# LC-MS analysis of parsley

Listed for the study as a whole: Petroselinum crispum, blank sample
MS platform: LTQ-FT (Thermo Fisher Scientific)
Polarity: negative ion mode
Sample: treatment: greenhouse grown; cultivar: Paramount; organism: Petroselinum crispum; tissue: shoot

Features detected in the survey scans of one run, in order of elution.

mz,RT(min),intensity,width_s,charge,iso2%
1009.3206,50.45,4.4e4,12,1,-
581.6092,50.49,3.9e4,30,-,-
650.0289,50.49,3.4e4,20,-,-
1097.4079,50.49,3.3e4,16,1,29
811.4367,50.49,3.2e4,14,-,-
554.2178,50.49,2.6e4,14,-,-
1381.2710,50.49,2.6e4,20,-,-
690.6585,50.49,2.2e4,30,-,-
1051.1989,50.49,2.0e4,21,1,-
1071.3193,50.53,5.8e4,17,1,17
481.1720,50.53,5.0e4,14,1,-
625.3079,50.53,2.4e4,16,1,-
1253.7513,50.53,1.8e4,19,-,-
939.3150,50.57,9.5e4,14,1,12
311.0564,50.57,9.3e4,21,1,-
1403.2817,50.57,4.6e4,14,2,-
421.2084,50.57,4.4e4,14,-,-
480.4478,50.57,3.5e4,25,-,-
699.1779,50.57,3.4e4,25,1,-
565.2144,50.57,3.4e4,17,-,-
1035.1450,50.57,3.1e4,14,-,-
842.1732,50.57,2.8e4,19,2,-
613.9099,50.57,2.6e4,23,-,-
373.1872,50.57,2.3e4,19,-,-
697.1622,50.57,2.1e4,21,-,-
1101.2244,50.57,1.9e4,16,2,-
1035.1243,50.57,1.9e4,17,-,-
885.1736,50.57,1.8e4,23,2,-
1144.2279,50.61,5.2e4,16,2,-
581.5898,50.61,4.5e4,16,-,-
526.2018,50.61,4.4e4,14,-,-
650.0104,50.61,4.2e4,19,-,-
1360.2811,50.61,4.1e4,16,2,-
739.1881,50.61,3.2e4,21,1,-
736.6760,50.61,2.9e4,27,-,-
690.6347,50.61,2.8e4,23,-,-
1381.2338,50.61,2.4e4,23,-,-
552.5120,50.61,2.3e4,21,-,-
1418.2855,50.61,2.3e4,14,2,-
1104.9959,50.61,2.2e4,16,-,-
